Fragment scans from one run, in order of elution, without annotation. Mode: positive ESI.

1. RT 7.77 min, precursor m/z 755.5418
# ProductMz;Int.
103.0738;36
120.9663;27
184.0719;141
187.1586;26
190.0907;28
203.1212;32
228.0709;32
308.1847;31
330.1430;27
349.1621;32
377.1830;36
377.2673;269
378.2697;37
401.2158;119
401.2661;999
402.2735;309
403.2044;44
403.2801;32
403.9687;30
406.2061;31
465.2466;32
592.5002;26

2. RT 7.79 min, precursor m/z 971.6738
# ProductMz;Int.
151.1456;48
198.9827;55
199.0216;999
200.0248;156
242.1492;45
246.1596;46
263.2371;44
313.2402;45
337.2840;46
377.2676;443
378.2662;118
384.2281;42
385.3711;54
442.3808;48
459.3833;132
483.2177;44
525.4192;41
615.4393;41
617.4078;650
618.4079;170
619.4041;158
624.3472;41

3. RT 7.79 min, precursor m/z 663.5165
# ProductMz;Int.
101.0605;33
104.1034;38
105.0664;36
155.0107;35
171.1037;37
177.0905;37
199.1607;39
272.1638;38
292.1605;35
295.2283;41
296.0410;37
307.1326;42
309.2390;141
311.7239;42
333.1629;35
347.2394;37
377.2672;999
378.2660;206
379.2540;70
488.3363;39
642.3964;42
661.4525;76

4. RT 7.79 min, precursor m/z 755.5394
# ProductMz;Int.
89.0500;39
109.1009;32
132.0856;31
133.0827;58
184.0726;106
263.2488;33
318.1656;33
350.2638;33
377.2232;39
377.2668;324
378.2552;53
401.2022;34
401.2634;999
402.2668;154
403.2715;74
404.1940;67
405.2087;46
418.2682;31
439.3047;31
476.3428;47
496.2984;34
673.9771;32

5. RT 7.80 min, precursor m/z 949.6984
# ProductMz;Int.
101.0564;53
135.1117;71
135.1259;59
175.1349;56
189.1696;55
203.1796;136
207.1647;79
243.2122;117
244.2054;90
245.2237;152
247.2413;82
263.1821;79
263.2392;222
264.2458;95
285.1577;67
337.2757;128
338.2780;117
383.3672;999
384.3692;515
401.3725;186
402.3900;84
947.5819;53

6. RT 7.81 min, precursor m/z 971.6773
# ProductMz;Int.
179.1761;53
181.0077;73
199.0211;999
240.0441;78
279.2342;54
291.1115;48
295.2227;57
377.2633;657
378.2650;166
379.2826;82
401.3823;48
429.3896;45
455.3515;45
459.3830;142
460.3658;60
477.3495;45
560.4017;42
614.4163;48
615.3847;51
617.3064;57
617.4018;723
618.4096;301

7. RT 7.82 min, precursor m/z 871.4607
# ProductMz;Int.
79.0496;58
127.1118;46
136.0585;49
147.0822;66
162.9058;63
163.0799;48
163.9184;81
253.1605;49
253.9429;58
299.1283;47
376.9603;47
377.2237;111
377.2638;999
378.2723;289
396.2373;57
475.0537;48
496.3330;52
503.2303;52
518.2767;78
519.3393;53

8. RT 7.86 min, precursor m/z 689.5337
# ProductMz;Int.
282.2869;21
331.2174;49
332.2312;29
333.2370;21
335.1674;22
335.2544;217
336.2575;72
377.2654;999
378.2682;239

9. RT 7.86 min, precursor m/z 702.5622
# ProductMz;Int.
184.0722;35
308.2943;25
346.2788;21
347.1922;22
348.2260;41
348.2864;999
349.2408;21
349.2904;242
373.0982;22
377.2647;537
378.2651;114
556.4305;20

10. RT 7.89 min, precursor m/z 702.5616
# ProductMz;Int.
86.0973;39
95.0879;71
129.0822;41
129.1143;39
137.0606;46
145.0844;38
149.0961;56
178.0677;41
184.0743;150
186.0810;44
199.0703;41
213.1144;45
262.2299;41
308.2983;54
348.2320;44
348.2870;999
349.2341;48
349.2877;246
366.2317;39
377.2654;452
378.2728;125
421.2746;38

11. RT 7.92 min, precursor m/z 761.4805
# ProductMz;Int.
109.0970;26
124.0537;33
126.0237;29
177.0574;33
184.0727;189
186.0803;27
204.0991;26
241.1135;25
279.2318;52
293.2101;37
306.2625;27
356.2768;30
374.3111;28
378.2739;26
391.2889;29
403.3177;30
451.2675;33
452.3438;26
473.3156;29
664.4354;72
759.5032;27
761.4816;999

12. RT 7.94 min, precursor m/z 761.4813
# ProductMz;Int.
148.1022;12
184.0755;132
213.1051;12
235.1249;12
259.1755;11
285.1213;13
326.3113;15
364.2567;13
403.2994;18
457.2336;21
513.2129;11
621.3965;13
646.4195;13
664.4250;31
665.4313;22
717.4089;13
717.4661;15
718.4573;19
744.4819;19
758.4984;13
759.5707;11
761.4831;999

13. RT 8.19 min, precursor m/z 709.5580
# ProductMz;Int.
107.0839;44
132.1022;44
137.1270;44
149.0983;61
153.8770;56
185.0698;60
196.0407;60
265.0936;54
306.2858;46
349.2113;77
350.2762;44
351.2493;108
353.2642;999
354.2148;73
354.2680;266
378.2668;90
379.2812;913
380.2834;203
394.2957;47
707.4658;88

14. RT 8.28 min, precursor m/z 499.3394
# ProductMz;Int.
86.0957;57
138.1110;51
147.1084;124
220.1703;50
407.3583;50
469.2735;50
482.3293;49
497.2746;102
499.3377;999

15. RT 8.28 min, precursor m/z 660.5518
# ProductMz;Int.
103.0805;32
107.0807;37
109.0642;33
161.1333;32
165.1171;38
229.1396;42
229.1570;66
279.2353;51
293.1636;33
293.2068;32
304.2612;152
317.2155;36
334.2418;51
335.2281;33
364.1698;32
377.2477;44
379.2815;999
380.2828;239
529.2254;35
657.4102;35
657.4459;38
658.4891;61

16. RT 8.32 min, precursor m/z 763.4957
# ProductMz;Int.
147.1015;47
163.1275;42
168.1071;41
177.0618;47
184.0727;410
185.0743;56
261.2215;40
263.1443;60
379.2754;58
395.2551;42
398.1955;41
423.3326;75
457.2365;43
481.3275;42
583.4197;41
641.4941;39
666.4608;154
667.4424;52
702.5053;39
709.4215;39
761.4861;100
763.4938;999

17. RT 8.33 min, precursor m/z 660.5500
# ProductMz;Int.
77.0383;43
116.0721;39
126.0232;34
184.0726;38
190.0048;35
209.1333;52
229.1520;104
238.1617;37
279.1993;35
304.2581;89
318.2109;34
329.1808;41
376.2900;38
378.2917;79
379.1945;51
379.2819;999
380.2847;157
381.2120;55
381.2996;35
481.3808;38
483.3445;42
658.4471;56

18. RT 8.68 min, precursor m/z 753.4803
# ProductMz;Int.
93.0627;55
103.0748;194
133.0844;197
145.0321;57
147.1030;96
159.1136;62
170.9008;60
177.1166;63
184.0733;152
196.1156;68
215.0939;58
277.2202;59
299.1178;62
306.2755;113
341.1773;67
341.2207;999
342.2211;111
407.2688;77
417.2479;63
583.4843;63
749.5358;74
753.4883;307

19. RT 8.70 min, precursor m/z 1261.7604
# ProductMz;Int.
127.0558;20
138.0608;25
168.0692;23
186.0755;80
204.0874;237
366.0665;32
366.1395;999
367.1451;221
368.1478;45
572.5287;27
573.5201;29
858.6420;21

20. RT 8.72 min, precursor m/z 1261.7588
# ProductMz;Int.
138.0551;23
186.0766;45
204.0846;176
366.1416;999
367.1423;190
529.2003;26

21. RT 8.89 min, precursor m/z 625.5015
# ProductMz;Int.
97.0281;36
133.1053;38
157.1043;36
177.0611;58
236.1695;43
243.2021;38
246.9221;48
352.9377;51
373.9662;36
395.9643;47
434.9892;40
455.9828;53
475.9985;60
477.9846;63
540.0060;144
541.0000;39
558.0062;57
578.3992;38
622.0325;999
622.5563;47
623.0302;318
623.4992;38

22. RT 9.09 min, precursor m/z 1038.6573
# ProductMz;Int.
89.0631;63
133.0866;55
139.0746;50
147.0789;53
219.1667;61
262.2488;202
272.2631;92
280.2617;50
371.2176;52
505.4835;83
516.4767;205
517.4829;117
519.4924;58
534.4366;78
534.4859;999
535.4290;73
535.4904;298
536.5016;58
539.5316;59
552.4910;71
696.5374;139

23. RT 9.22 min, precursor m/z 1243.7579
# ProductMz;Int.
144.0657;72
204.0840;201
215.1577;60
366.1394;999
367.1436;249
525.3952;43
536.4858;48
861.6130;57

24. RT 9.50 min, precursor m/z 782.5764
# ProductMz;Int.
103.0747;60
115.0760;131
117.0919;164
119.0501;52
133.0867;104
145.0895;57
145.1231;52
147.1042;56
161.1166;77
175.1269;71
177.0543;63
184.0735;999
191.1229;67
199.1781;61
204.1476;64
233.1680;69
235.1557;64
389.2541;83
426.3028;60
447.2773;72
563.3902;57
622.4332;56

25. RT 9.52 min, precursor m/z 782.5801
# ProductMz;Int.
115.0759;42
117.0906;93
125.0000;52
129.0895;57
143.1056;47
157.1234;76
158.1243;42
175.1325;138
177.0573;76
184.0106;46
184.0722;999
185.0835;58
191.1325;59
215.1287;58
219.1714;41
288.2021;42
305.1921;41
389.2443;50
488.3240;40
505.3306;108
563.3886;56

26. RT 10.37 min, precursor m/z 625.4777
# ProductMz;Int.
87.0441;37
131.0928;43
155.1479;38
175.1271;38
233.1820;40
245.9372;44
267.9332;50
275.1768;37
289.9469;60
309.9621;57
332.2376;53
342.1897;40
356.0639;49
393.9776;37
523.5209;35
537.4715;38
539.9998;158
541.0138;47
621.9360;57
622.0313;999
623.0274;376
625.4780;101

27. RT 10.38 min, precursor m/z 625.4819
# ProductMz;Int.
150.1267;66
164.1572;51
218.1230;51
256.2122;52
284.9981;76
291.9340;49
326.2702;54
330.2142;64
415.9431;50
415.9768;48
455.9784;64
456.9887;52
477.9984;93
478.9903;71
540.0185;173
541.0032;70
621.9660;141
622.0292;999
622.9653;66
623.0381;327
623.4565;83
623.5143;51

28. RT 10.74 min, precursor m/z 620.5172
# ProductMz;Int.
119.0858;205
123.1185;304
142.9307;178
175.1524;193
191.1875;208
207.2029;196
291.9348;259
293.2489;502
321.1613;196
324.2040;187
329.9470;175
352.9583;217
393.9723;310
413.9852;199
415.9721;238
477.9994;280
540.0043;999
541.0044;334
617.5126;190
618.5154;310

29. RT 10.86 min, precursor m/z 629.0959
# ProductMz;Int.
115.0808;91
117.0935;119
157.0992;101
175.1356;254
186.1195;119
215.1459;91
233.1734;97
302.2110;122
313.2015;101
332.2314;71
387.2357;107
429.2812;71
438.2855;93
447.2881;138
503.3086;103
505.3266;119
563.3709;115
621.4211;125
625.4736;117
626.4791;128
627.4307;81
627.4979;999

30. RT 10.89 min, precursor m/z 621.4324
# ProductMz;Int.
74.8737;596
98.0683;613
117.0927;772
143.0261;546
157.1013;705
165.1647;957
196.8701;613
223.1059;487
244.1697;680
261.2249;487
291.9955;571
389.2404;865
409.2623;999
505.3264;730
587.5109;613
588.4973;537
618.4559;697

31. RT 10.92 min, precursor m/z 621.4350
# ProductMz;Int.
117.0942;999
140.0642;357
142.9365;563
163.1471;400
175.1328;623
177.1280;357
186.1402;418
206.8934;406
213.1454;381
215.1685;363
217.0924;497
233.1738;951
248.8998;460
258.8110;357
291.2219;430
389.2613;581
403.3597;357
503.3138;412
587.4281;381
618.4531;763
621.4412;448

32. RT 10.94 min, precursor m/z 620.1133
# ProductMz;Int.
254.8287;443
265.1784;541
292.2199;473
333.1164;481
387.2339;481
388.2371;443
389.2380;608
447.2484;616
447.2794;601
507.3419;496
559.4894;736
563.3842;646
578.9761;443
587.3975;466
588.5237;496
617.4787;586
618.4473;999

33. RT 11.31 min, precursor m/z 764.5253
# ProductMz;Int.
157.1250;121
175.1316;209
186.1259;238
215.1468;170
233.1740;154
244.1648;151
247.8261;159
248.1649;122
267.1742;140
273.1843;162
302.2032;125
389.2527;146
409.2706;208
438.2878;263
447.2927;133
467.8050;240
496.3335;133
505.3323;135
525.3514;133
621.4227;162
737.5055;158
764.5256;999

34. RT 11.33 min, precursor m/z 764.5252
# ProductMz;Int.
117.0907;152
157.1178;104
175.1311;84
186.1229;131
228.8181;84
233.1705;94
247.8293;76
248.1620;103
267.1790;78
273.1854;153
302.2106;78
325.2142;72
380.2523;117
409.2700;127
438.2859;149
438.7936;78
447.2971;85
467.3133;131
467.8034;80
496.3330;176
525.3489;73
764.5262;999

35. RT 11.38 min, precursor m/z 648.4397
# ProductMz;Int.
117.0921;121
186.1246;144
215.1451;72
233.1717;68
244.1655;64
273.1860;77
313.2009;63
322.2085;79
331.2122;57
342.2225;63
351.2212;78
389.2548;101
409.2712;78
438.2870;103
447.2970;144
467.3082;82
496.3136;57
496.8324;59
505.3392;80
563.3730;69
621.4157;70
648.4417;999

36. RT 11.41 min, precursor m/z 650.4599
# ProductMz;Int.
117.0903;80
157.1023;50
215.1443;76
305.8742;51
313.2013;51
351.2303;41
389.2543;51
409.2565;43
409.7681;68
438.2947;113
447.2854;58
467.3027;40
496.3463;56
503.3084;42
505.3282;95
525.8607;42
621.4174;41
647.5245;158
648.1092;828
648.4426;999
648.5290;107
648.7752;489

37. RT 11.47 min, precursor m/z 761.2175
# ProductMz;Int.
115.0755;509
117.0897;779
157.1205;780
175.1355;828
186.1241;899
215.1449;750
233.1744;630
244.1665;896
267.1774;650
273.1877;855
380.2450;511
389.2533;514
409.2607;598
409.7655;511
438.2841;999
447.2977;766
467.3125;898
467.8147;695
525.3489;521
554.3703;617
679.4487;740
737.4982;595

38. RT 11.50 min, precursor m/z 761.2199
# ProductMz;Int.
157.1194;301
175.1316;523
186.1229;999
215.1461;844
233.1730;548
244.1645;596
267.1754;359
273.1895;618
302.2058;389
380.2449;311
389.2495;462
409.2668;480
437.2775;279
438.2848;584
447.3046;356
467.3018;387
467.8078;373
505.3450;389
525.3422;387
525.8521;402
679.4601;375
737.5023;487

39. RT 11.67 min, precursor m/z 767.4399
# ProductMz;Int.
101.0734;67
299.8463;43
351.2218;48
359.2535;51
380.2394;57
380.7461;42
382.2443;70
409.7647;106
447.2905;53
506.3057;63
555.3758;53
622.4226;49
639.4064;40
639.4911;999
640.4989;497
641.4909;92
764.1902;475
764.5316;443
764.8645;630
765.0963;48
765.1957;216
765.5298;94

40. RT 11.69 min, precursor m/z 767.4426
# ProductMz;Int.
101.0723;147
217.1986;28
359.2520;30
408.2644;35
438.8018;28
454.9271;29
468.8116;29
485.2261;28
639.3976;55
639.4943;999
640.4932;568
641.5013;126
679.4324;30
682.4930;37
738.4960;31
764.1851;164
764.2524;32
764.4005;37
764.5205;223
764.8594;292
765.1909;107
765.5204;58

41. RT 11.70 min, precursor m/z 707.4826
# ProductMz;Int.
80.9505;36
90.9768;37
202.0112;30
216.9203;37
250.9212;29
303.2312;52
337.2843;60
338.2909;35
359.2561;87
495.2683;56
551.3258;54
552.3330;28
607.3928;49
608.2549;27
608.3790;27
636.9533;31
639.3779;36
639.4198;49
639.4958;999
640.4995;405
641.5172;112
664.5002;28

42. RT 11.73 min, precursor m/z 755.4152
# ProductMz;Int.
99.0780;105
135.0051;53
142.9454;51
157.1242;108
175.1296;84
260.9541;52
430.2882;56
463.3262;50
505.3503;59
621.4061;66
639.4960;999
640.4907;195
728.5035;54
753.3517;57

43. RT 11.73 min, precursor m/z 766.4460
# ProductMz;Int.
101.0691;422
102.0745;95
117.0901;60
175.1355;54
215.1460;70
371.2369;55
389.2441;82
409.2676;93
429.2852;76
438.2918;82
438.7860;97
447.2833;79
496.3299;115
505.3415;62
613.4176;66
639.4957;999
640.5018;576
641.4989;107
679.4727;66
764.1971;254
764.5270;282
764.8573;259

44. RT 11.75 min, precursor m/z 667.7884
# ProductMz;Int.
117.0897;257
157.1192;198
175.1336;134
186.1253;268
215.1452;230
233.1764;249
244.1661;345
248.1627;115
291.2148;127
351.2292;216
380.2448;120
380.7432;146
389.2508;289
409.2696;120
438.2879;305
447.2934;289
496.3247;115
505.3384;348
506.3341;138
563.3674;231
621.4106;175
667.7889;999

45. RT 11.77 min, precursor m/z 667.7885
# ProductMz;Int.
117.0919;82
157.1033;92
175.1326;100
186.1232;269
215.1514;110
247.8261;164
255.1525;82
313.1927;85
331.2085;84
389.2549;195
409.2663;117
409.7733;108
438.2906;133
447.2950;142
467.3035;123
467.8168;94
496.3306;106
503.3178;97
505.3329;189
563.3774;90
621.4095;192
667.7917;999

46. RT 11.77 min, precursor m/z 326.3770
# ProductMz;Int.
184.2060;133
185.2034;53
186.1889;51
186.2207;886
187.2265;108
188.2267;32
243.8873;37
326.3762;999

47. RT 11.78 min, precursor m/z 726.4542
# ProductMz;Int.
685.4351;999
686.4359;380
687.4329;136
688.4521;23

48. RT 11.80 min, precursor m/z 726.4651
# ProductMz;Int.
329.1369;24
552.2311;22
685.4337;999
686.3004;28
686.4379;522
687.4454;122

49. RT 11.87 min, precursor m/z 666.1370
# ProductMz;Int.
117.0895;318
157.1210;206
186.1237;999
215.1450;411
244.1650;244
247.8297;305
267.1727;301
273.1857;393
351.2258;289
371.2373;259
380.2438;364
389.2506;512
409.2660;420
409.7697;234
438.2920;338
438.7919;214
447.2891;391
467.3156;348
467.8134;223
505.3328;430
563.3705;394
621.4199;337

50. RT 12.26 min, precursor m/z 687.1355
# ProductMz;Int.
175.1313;136
186.1217;211
215.1432;152
233.1720;104
244.1681;138
247.8298;141
313.1979;92
331.2074;91
351.2242;89
380.2498;118
380.7485;121
389.2463;142
409.2600;118
438.2893;134
447.2966;174
467.3093;134
505.3340;107
563.3799;89
621.4187;87
679.4578;109
685.4407;102
687.1348;999

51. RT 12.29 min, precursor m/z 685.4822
# ProductMz;Int.
117.0895;401
157.1197;266
175.1322;308
186.1229;419
215.1428;999
233.1737;533
247.8282;353
248.1648;337
273.1843;529
380.2395;380
380.7421;275
389.2490;754
409.2666;500
438.2848;441
438.7854;275
447.2890;794
467.3050;407
467.7982;359
496.3274;401
505.3325;519
563.3727;417
679.4588;487

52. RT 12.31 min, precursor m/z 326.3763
# ProductMz;Int.
163.0678;51
184.2062;148
186.2207;999
187.2171;74
326.3749;822

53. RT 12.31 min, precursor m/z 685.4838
# ProductMz;Int.
157.1041;420
175.1315;654
186.1248;999
215.1432;596
233.1727;555
244.1648;946
247.8264;421
273.1851;830
313.1962;470
351.2238;485
380.2453;712
389.2514;627
409.2671;779
438.2891;763
447.2896;854
467.3079;512
467.8096;521
505.3321;619
563.3682;728
615.4946;457
621.4149;679
679.4590;754

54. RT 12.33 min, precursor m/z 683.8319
# ProductMz;Int.
117.0922;515
157.1008;501
175.1325;598
186.1236;999
197.1121;333
215.1440;677
233.1750;775
244.1679;845
273.1850;426
331.2112;455
389.2484;835
409.2657;616
438.2938;409
438.7908;353
447.2889;608
467.3060;431
496.3389;348
505.3377;413
563.3765;409
615.4916;354
621.4175;580
679.4576;639

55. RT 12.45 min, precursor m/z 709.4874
# ProductMz;Int.
99.0694;63
226.9535;152
291.9948;59
312.0438;56
313.2034;59
352.8900;56
368.9729;50
379.0910;53
389.2461;63
402.2245;47
429.3605;56
641.5087;999
642.5146;466
643.5226;176
707.0040;54
707.9571;62

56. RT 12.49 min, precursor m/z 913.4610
# ProductMz;Int.
90.9753;92
148.0401;55
158.1269;66
158.9649;227
175.0353;63
186.1268;98
209.0788;88
226.9517;999
294.9366;328
296.0039;58
297.1235;55
641.5038;94
871.0605;55

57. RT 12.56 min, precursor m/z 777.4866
# ProductMz;Int.
99.0773;50
115.0746;60
117.0930;68
157.1189;90
175.1387;126
197.1095;55
216.9158;53
251.0268;65
291.2191;63
313.1941;101
447.2841;101
471.1863;54
505.3257;65
525.3580;56
596.9703;50
621.4022;52
641.5081;999
642.5170;421
643.5181;178

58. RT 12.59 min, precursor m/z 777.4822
# ProductMz;Int.
115.0759;87
117.0897;73
159.1388;61
162.0526;76
175.1316;112
213.9562;61
226.9517;118
233.1798;161
296.2267;69
389.2493;93
390.2537;83
447.2106;65
447.2879;127
505.3354;87
509.2520;60
563.3739;89
621.4175;77
641.4066;108
641.5082;999
642.5113;612
643.5115;122
738.5109;71

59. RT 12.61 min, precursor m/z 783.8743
# ProductMz;Int.
117.0917;124
157.1054;105
157.1211;184
175.1329;79
186.1244;158
215.1433;199
244.1647;139
247.8294;163
267.1748;80
273.1822;203
302.2080;91
389.2533;85
409.2672;99
409.7589;114
438.2869;171
447.2834;94
467.3020;92
467.8093;109
496.3207;132
525.3475;100
679.4639;93
783.8691;999

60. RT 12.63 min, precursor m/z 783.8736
# ProductMz;Int.
117.0922;174
157.1234;160
175.1342;290
215.1456;158
233.1736;150
235.1617;180
244.1640;265
247.8286;173
267.1772;290
273.1881;351
389.2533;130
409.2678;209
438.2836;178
438.7831;171
447.2885;179
467.2980;176
496.3276;128
496.8379;152
525.8467;133
679.4490;165
737.4983;152
783.8809;999

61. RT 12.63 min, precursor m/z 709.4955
# ProductMz;Int.
312.0384;48
320.1480;48
337.2700;69
339.2962;84
641.5037;999
642.4138;48
642.5153;398
643.5098;129
706.1524;59

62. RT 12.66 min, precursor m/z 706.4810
# ProductMz;Int.
117.0820;46
157.1199;39
175.1215;54
177.1146;53
186.1240;61
226.9506;39
229.1421;37
233.1784;140
247.8315;42
321.7003;44
387.2323;37
389.2448;50
447.2923;111
487.3333;41
505.3294;41
561.3533;42
563.3793;46
641.5081;999
642.5119;232
643.5146;39
679.4725;50
706.4900;43

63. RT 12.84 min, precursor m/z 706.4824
# ProductMz;Int.
117.0874;55
157.1242;31
175.1327;53
186.1243;110
197.1143;31
206.1396;31
215.1461;46
233.1697;64
244.1645;41
247.8280;78
267.1732;50
273.1833;47
313.2006;32
351.2164;35
380.2440;37
409.2658;92
438.2853;67
447.2935;66
467.3073;73
563.3817;33
679.4620;50
706.4831;999

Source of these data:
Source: Mus musculus
Mass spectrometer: maXis
Preparation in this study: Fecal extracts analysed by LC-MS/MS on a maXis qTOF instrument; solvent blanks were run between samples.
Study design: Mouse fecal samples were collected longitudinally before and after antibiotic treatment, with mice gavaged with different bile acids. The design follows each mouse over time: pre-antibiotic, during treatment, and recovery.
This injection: method: maXis qTOF, LC-MS/MS; material: feces; treatment: antibiotics (ampicillin, vancomycin, neomycin, metronidazole) and bile acid gavage
Data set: Antibiotic Mice Gavage Fecal Longitudinal Study
Tags: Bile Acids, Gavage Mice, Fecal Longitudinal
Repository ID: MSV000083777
